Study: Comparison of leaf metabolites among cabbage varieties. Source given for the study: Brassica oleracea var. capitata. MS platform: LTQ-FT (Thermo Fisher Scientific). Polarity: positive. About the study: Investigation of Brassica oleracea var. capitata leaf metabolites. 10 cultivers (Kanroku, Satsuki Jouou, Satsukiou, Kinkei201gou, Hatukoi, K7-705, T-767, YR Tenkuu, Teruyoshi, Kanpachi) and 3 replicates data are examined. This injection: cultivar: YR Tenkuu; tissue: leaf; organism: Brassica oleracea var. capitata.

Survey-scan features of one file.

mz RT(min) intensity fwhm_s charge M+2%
702.537 51.11 1.2e4 22 - -
751.536 51.14 1.3e4 26 - -
810.956 51.14 6.8e3 17 - -
811.441 51.14 5.2e3 22 - -
1186.683 51.17 8.3e3 9 - -
810.576 51.20 8.3e3 9 - -
818.413 51.23 1.6e4 45 - -
612.289 51.23 1.1e4 19 - -
1124.796 51.23 1.0e4 17 - -
1017.498 51.23 9.8e3 20 - -
336.326 51.26 2.4e4 13 - -
729.368 51.26 9.3e3 30 - -
658.510 51.29 2.3e4 19 - -
770.518 51.32 1.0e4 42 - -
733.504 51.32 1.0e4 46 - -
1038.484 51.32 7.4e3 19 - -
667.176 51.32 7.0e3 9 - -
1118.764 51.36 9.5e3 22 1 -
376.021 51.39 2.2e4 30 - -
1177.700 51.39 1.3e4 9 - -
1121.734 51.39 1.2e4 45 - -
866.462 51.39 8.8e3 30 - -
631.398 51.39 8.6e3 21 - -
732.593 51.42 3.2e4 32 - -
754.508 51.42 7.7e3 11 - -
1220.776 51.42 5.6e3 15 - -
1176.194 51.45 2.8e4 33 2 -
311.995 51.45 1.4e4 73 - -
1340.837 51.48 3.9e4 35 1 -
382.029 51.48 3.9e4 24 1 -
1495.824 51.48 1.9e4 22 - -
1107.673 51.48 1.5e4 24 - -
1464.122 51.51 4.0e4 22 1 33
366.272 51.51 2.8e4 28 - -
776.233 51.51 2.0e4 68 1 -
630.191 51.51 1.6e4 43 - -
925.271 51.51 1.2e4 22 - -
223.493 51.51 1.2e4 59 - -
1104.706 51.51 1.1e4 26 - -
309.997 51.54 3.1e4 17 - -
641.271 51.54 1.8e4 72 - -
614.483 51.54 1.7e4 28 - -
377.046 51.57 1.6e4 22 - -
810.939 51.57 8.8e3 13 - -
625.276 51.60 2.6e4 56 - -
376.021 51.60 2.1e4 17 - -
732.500 51.60 1.9e4 32 - -
378.049 51.60 1.2e4 78 - -
1140.700 51.60 9.2e3 46 - -
754.545 51.63 2.7e4 37 - -
1287.173 51.63 1.5e4 62 - -
940.482 51.63 6.8e3 13 - -
1177.199 51.66 3.1e4 9 - -
1342.844 51.66 2.1e4 15 - -
1118.650 51.66 1.8e4 109 - -
851.253 51.66 1.5e4 69 - -
1107.707 51.66 1.3e4 7 - -
1101.766 51.66 1.1e4 22 - -
382.029 51.69 3.7e4 25 - -
235.186 51.69 1.3e4 17 - -
1043.657 51.69 1.2e4 34 - -
1102.636 51.69 8.1e3 52 - -
828.657 51.73 2.6e4 34 - -
609.302 51.76 3.6e4 126 - -
540.947 51.76 2.9e4 48 - -
1140.576 51.76 1.3e4 63 - -
1124.796 51.76 1.0e4 20 - -
810.337 51.76 7.7e3 13 - -
643.588 51.79 3.7e4 126 - -
309.997 51.79 3.7e4 28 - -
570.458 51.79 2.7e4 44 1 -
811.401 51.79 1.7e4 27 - -
1253.534 51.82 1.2e4 23 - -
1124.538 51.88 2.2e4 105 - -
609.238 51.88 1.5e4 9 - -
266.232 51.88 1.4e4 76 - -
1296.367 51.88 1.3e4 60 - -
1118.764 51.90 9.6e3 16 - -
626.278 51.90 9.4e3 9 - -
797.598 51.93 2.1e4 21 - -
391.274 51.93 1.3e4 28 - -
382.036 51.93 1.2e4 26 - -
539.602 51.93 1.1e4 32 - -
666.603 51.96 3.9e4 66 1 -
1015.501 51.96 3.1e4 113 1 -
644.591 51.96 2.5e4 37 - -
811.376 51.96 1.4e4 54 - -
1101.613 51.96 1.3e4 48 - -
223.494 51.96 1.2e4 57 - -
1000.287 51.96 9.2e3 53 - -
811.440 51.96 7.0e3 18 - -
526.431 51.99 2.4e4 19 - -
1221.349 51.99 1.4e4 21 - -
539.633 51.99 1.3e4 12 - -
1200.765 51.99 1.2e4 9 - -
796.594 52.02 3.5e4 25 - -
1372.380 52.02 1.9e4 37 - -
1139.572 52.02 1.8e4 119 - -
1286.170 52.02 1.5e4 52 - -
608.269 52.02 1.1e4 27 - -
1147.327 52.02 1.0e4 17 - -
842.627 52.02 8.3e3 10 - -
392.287 52.05 4.0e4 14 - -
1369.384 52.05 2.6e4 83 - -
377.047 52.05 1.7e4 21 - -
610.306 52.05 1.0e4 157 - -
1141.583 52.05 5.7e3 14 - -
1121.733 52.08 8.9e3 46 - -
1126.623 52.08 8.2e3 23 - -
359.751 52.10 1.6e4 26 - -
497.111 52.10 1.2e4 12 - -
658.510 52.10 1.2e4 11 - -
810.455 52.10 8.8e3 21 - -
376.021 52.13 2.2e4 12 - -
810.940 52.13 1.0e4 16 - -
392.281 52.13 6.1e3 19 - -
1124.757 52.16 3.5e4 313 1 -
850.252 52.16 2.1e4 148 - -
1122.645 52.16 1.6e4 58 - -
1014.499 52.19 4.0e4 158 - -
482.404 52.19 2.4e4 19 - -
956.572 52.19 1.6e4 23 - -
1085.692 52.19 1.3e4 25 - -
1279.713 52.19 1.1e4 18 - -
612.290 52.19 1.1e4 44 - -
223.496 52.19 1.0e4 21 - -
1101.770 52.19 9.8e3 21 - -
1146.327 52.19 9.1e3 20 - -
1139.733 52.19 8.7e3 49 - -
1125.543 52.19 7.3e3 18 - -
999.491 52.19 6.0e3 7 - -
359.746 52.22 1.1e4 18 - -
866.461 52.28 1.6e4 16 - -
777.233 52.28 1.5e4 47 - -
1385.398 52.28 9.7e3 27 - -
308.000 52.32 4.0e4 13 - -
1368.384 52.32 2.2e4 28 - -
1280.220 52.32 1.4e4 20 2 -
977.561 52.32 1.0e4 20 - -
438.379 52.32 9.7e3 28 - -
957.575 52.32 7.1e3 16 - -
556.173 52.35 1.4e4 40 - -
235.186 52.35 1.3e4 56 - -
1124.469 52.35 6.0e3 11 - -
1372.377 52.38 1.9e4 12 - -
1384.397 52.38 1.5e4 39 - -
742.355 52.38 7.6e3 14 - -
376.022 52.41 2.1e4 20 - -
470.357 52.41 1.4e4 55 - -
1035.428 52.44 2.0e4 39 1 -
924.272 52.44 1.5e4 51 - -
1231.247 52.49 1.2e4 21 1 -
810.456 52.49 8.5e3 24 - -
308.000 52.52 3.7e4 19 - -
726.344 52.52 3.2e4 64 - -
842.625 52.52 2.1e4 61 - -
609.269 52.52 2.0e4 18 - -
998.290 52.52 1.5e4 98 - -
1383.399 52.52 1.3e4 67 - -
1029.517 52.52 1.2e4 51 - -
704.210 52.52 1.1e4 16 - -
309.997 52.55 3.2e4 15 - -
865.657 52.55 1.3e4 69 - -
1123.825 52.55 9.6e3 79 - -
727.303 52.55 7.2e3 16 - -
235.165 52.58 2.0e4 10 - -
842.653 52.58 1.9e4 31 - -
526.432 52.58 1.2e4 17 - -
1294.370 52.58 1.1e4 34 - -
1382.398 52.61 1.1e4 21 - -
1199.189 52.64 2.0e4 25 - -
1216.572 52.64 1.7e4 31 - -
1107.676 52.64 1.4e4 168 - -
1124.511 52.64 8.6e3 31 - -
266.232 52.67 1.1e4 19 - -
379.047 52.67 9.3e3 12 - -
728.334 52.67 6.6e3 21 - -
607.249 52.69 2.3e4 19 1 -
376.021 52.69 2.0e4 14 - -
815.508 52.69 1.8e4 37 - -
629.274 52.69 1.7e4 26 - -
377.046 52.69 1.3e4 21 - -
1125.542 52.69 1.2e4 37 - -
794.599 52.69 9.6e3 15 - -
696.349 52.69 9.3e3 30 - -
1118.764 52.69 7.4e3 31 - -
1121.642 52.72 2.1e4 138 - -
1123.508 52.72 1.3e4 54 - -
777.552 52.72 1.2e4 27 - -
794.506 52.72 5.4e3 14 - -
1495.823 52.75 2.0e4 99 - -
794.536 52.75 2.0e4 31 - -
655.276 52.75 1.7e4 19 - -
1146.325 52.75 1.0e4 25 1 -
1139.697 52.75 9.8e3 46 - -
1215.566 52.78 2.4e4 25 - -
799.517 52.78 9.7e3 15 - -
235.165 52.81 2.7e4 15 - -
608.307 52.81 2.6e4 24 - -
1101.775 52.81 5.8e3 27 - -
794.561 52.87 2.0e4 24 1 -
236.187 52.87 2.0e4 10 - -
796.584 52.87 1.8e4 24 - -
799.493 52.87 1.1e4 32 - -
808.594 52.87 1.1e4 34 - -
795.539 52.87 8.1e3 32 - -
381.027 52.87 6.9e3 20 - -
1385.825 52.89 2.6e4 31 1 -
1123.793 52.89 1.9e4 121 - -
716.230 52.89 1.4e4 43 - -
1385.399 52.89 8.6e3 37 - -
726.287 52.89 8.0e3 20 - -
811.376 52.89 7.7e3 10 - -
430.371 52.92 2.2e4 71 - -
482.404 52.92 6.2e3 7 - -
309.997 52.95 3.1e4 15 - -
770.579 52.95 1.4e4 31 - -
1295.367 52.95 1.4e4 143 - -
610.306 52.95 1.1e4 49 - -
822.536 52.95 9.1e3 12 - -
700.572 53.01 1.1e4 21 - -
1140.740 53.01 7.7e3 13 - -
843.630 53.03 1.3e4 56 - -
1310.379 53.03 1.3e4 21 - -
1221.347 53.03 1.1e4 31 - -
842.696 53.03 1.0e4 19 - -
379.047 53.03 8.5e3 34 - -
430.371 53.06 2.4e4 24 - -
1028.516 53.06 1.3e4 56 - -
311.994 53.06 1.0e4 8 - -
376.021 53.09 2.0e4 19 - -
382.029 53.12 3.0e4 6 - -
864.655 53.14 2.7e4 57 - -
1384.397 53.14 1.4e4 68 - -
1140.580 53.14 1.2e4 31 - -
1119.650 53.14 1.1e4 54 - -
816.640 53.14 8.5e3 18 - -
609.270 53.17 2.9e4 18 - -
1029.516 53.17 1.3e4 25 - -
818.664 53.17 1.2e4 21 - -
223.488 53.17 1.1e4 19 - -
1147.329 53.17 1.1e4 18 - -
728.328 53.17 8.3e3 14 - -
235.167 53.17 8.2e3 18 - -
1109.661 53.17 5.9e3 6 - -
308.000 53.19 4.0e4 44 - -
726.279 53.19 5.9e3 10 - -
309.997 53.22 2.7e4 18 - -
1118.641 53.22 8.5e3 13 - -
610.296 53.25 1.5e4 16 - -
842.715 53.25 7.7e3 55 - -
703.213 53.27 1.6e4 204 - -
818.914 53.27 1.4e4 40 - -
810.453 53.27 1.0e4 23 - -
376.051 53.27 6.2e3 23 - -
796.594 53.30 1.8e4 35 - -
223.484 53.30 8.3e3 22 - -
1139.729 53.30 8.2e3 13 - -
1123.459 53.30 6.2e3 6 - -
1123.535 53.33 3.1e4 162 - -
1127.692 53.33 2.0e4 106 - -
810.939 53.33 1.0e4 39 - -
727.302 53.33 9.6e3 13 - -
726.408 53.35 1.0e4 21 - -
1122.787 53.35 6.2e3 13 - -
1218.775 53.38 1.9e4 21 - -
816.613 53.38 1.0e4 70 1 -
377.048 53.38 8.8e3 21 - -
816.639 53.41 1.3e4 15 - -
235.185 53.41 1.0e4 37 - -
236.168 53.41 9.5e3 75 - -
1140.699 53.41 7.9e3 27 - -
742.355 53.41 7.8e3 13 - -
726.300 53.44 2.3e4 94 - -
1126.625 53.44 7.3e3 44 - -
430.371 53.46 2.4e4 28 - -
309.997 53.49 3.1e4 18 - -
378.018 53.49 1.2e4 8 - -
839.643 53.49 1.0e4 11 - -
308.000 53.52 3.5e4 10 - -
726.391 53.52 3.4e4 155 - -
817.660 53.54 3.7e4 49 - -
236.182 53.54 3.5e4 52 - -
1495.810 53.54 1.9e4 65 - -
1133.740 53.54 1.7e4 11 - -
729.369 53.54 1.4e4 97 - -
311.995 53.54 1.1e4 18 - -
716.229 53.54 1.1e4 11 - -
1294.361 53.54 9.1e3 6 - -
727.329 53.57 3.3e4 134 - -
1035.428 53.57 1.8e4 75 - -
1121.734 53.57 9.6e3 23 - -
1139.572 53.60 1.5e4 131 1 -
1385.398 53.60 1.1e4 8 - -
726.407 53.60 1.0e4 21 - -
382.036 53.60 8.1e3 65 - -
382.029 53.62 3.7e4 70 - -
540.447 53.62 1.6e4 21 - -
378.018 53.62 1.3e4 11 - -
1124.796 53.62 1.3e4 92 - -
726.343 53.65 4.0e4 85 - -
838.638 53.65 1.7e4 44 - -
397.383 53.65 1.5e4 26 - -
1287.172 53.65 1.5e4 50 - -
1139.616 53.65 1.2e4 16 - -
612.289 53.65 9.6e3 24 - -
309.997 53.68 2.8e4 8 - -
727.395 53.68 1.5e4 102 - -
812.422 53.68 8.7e3 13 - -
1126.769 53.68 5.7e3 10 - -
609.270 53.71 2.5e4 36 - -
630.191 53.71 1.3e4 32 - -
777.233 53.71 1.2e4 10 - -
379.046 53.71 7.8e3 8 - -
308.000 53.76 3.4e4 12 - -
376.021 53.76 1.7e4 21 - -
497.111 53.76 1.5e4 57 - -
1221.348 53.76 1.1e4 16 - -
1125.538 53.76 8.4e3 16 - -
1017.504 53.76 8.4e3 13 - -
1443.399 53.76 8.3e3 8 - -
376.051 53.79 5.3e3 21 - -
810.939 53.82 1.1e4 7 - -
608.268 53.82 9.5e3 16 - -
628.499 53.84 1.9e4 30 - -
496.117 53.84 8.8e3 29 - -
495.098 53.84 6.7e3 11 - -
727.348 53.87 1.8e4 40 - -
727.303 53.87 8.8e3 13 - -
696.350 53.87 8.8e3 8 - -
308.000 53.90 3.4e4 8 - -
376.021 53.90 1.7e4 26 - -
257.147 53.90 1.4e4 30 - -
235.186 53.90 1.0e4 36 - -
378.019 53.92 1.5e4 21 - -
870.704 53.92 1.1e4 44 - -
641.271 53.92 9.8e3 52 - -
452.394 53.92 9.7e3 10 - -
377.050 53.92 5.6e3 11 - -
266.232 53.95 1.5e4 30 - -
237.187 53.95 8.3e3 18 - -
309.997 53.98 3.0e4 35 - -
1296.366 53.98 1.3e4 16 - -
1133.743 53.98 1.1e4 37 - -
1219.779 54.03 1.7e4 74 - -
1139.618 54.03 1.1e4 10 - -
235.161 54.03 9.1e3 102 - -
924.272 54.06 1.5e4 44 1 -
821.907 54.06 1.1e4 12 - -
811.903 54.06 7.5e3 18 - -
584.473 54.09 1.7e4 20 - -
379.045 54.09 1.1e4 27 - -
1373.374 54.09 8.0e3 15 - -
667.606 54.12 1.4e4 83 - -
1126.610 54.12 9.6e3 33 - -
609.269 54.14 2.5e4 13 - -
381.026 54.20 7.7e3 7 - -
1123.824 54.20 7.1e3 46 - -
540.447 54.23 1.7e4 19 - -
1294.364 54.23 1.2e4 57 - -
630.191 54.23 1.1e4 69 - -
1029.516 54.23 1.0e4 23 - -
1036.429 54.23 9.5e3 22 - -
1017.497 54.26 6.0e3 17 - -
811.402 54.28 1.9e4 22 - -
1185.174 54.28 1.2e4 35 - -
223.487 54.28 1.1e4 60 - -
728.331 54.28 6.2e3 21 - -
1085.694 54.31 1.1e4 27 - -
644.591 54.34 1.4e4 39 - -
452.395 54.34 1.1e4 27 - -
777.234 54.34 1.0e4 56 - -
608.268 54.34 9.2e3 21 - -
266.232 54.37 1.6e4 23 - -
539.624 54.37 1.4e4 24 - -
308.000 54.40 3.4e4 14 - -
716.567 54.40 2.8e4 26 1 -
496.421 54.40 1.5e4 58 - -
999.289 54.40 1.1e4 19 - -
1383.399 54.40 1.1e4 41 - -
1221.346 54.40 7.9e3 26 - -
282.279 54.43 2.6e4 5 - -
469.353 54.43 2.1e4 65 - -
888.581 54.43 1.4e4 16 - -
866.599 54.43 1.2e4 21 - -
376.057 54.43 5.2e3 19 - -
766.509 54.46 2.2e4 27 1 -
1184.672 54.46 1.5e4 16 - -
817.659 54.46 6.3e3 12 - -
672.525 54.46 6.0e3 9 - -
308.000 54.49 3.6e4 25 - -
766.532 54.49 2.9e4 28 1 -
587.467 54.49 2.4e4 23 1 -
1357.793 54.49 1.5e4 27 1 -
1372.380 54.49 1.1e4 35 - -
381.024 54.49 5.5e3 11 - -
382.029 54.52 3.3e4 28 - -
787.476 54.52 1.5e4 27 - -
1120.660 54.52 4.9e3 12 - -
309.997 54.55 2.6e4 20 - -
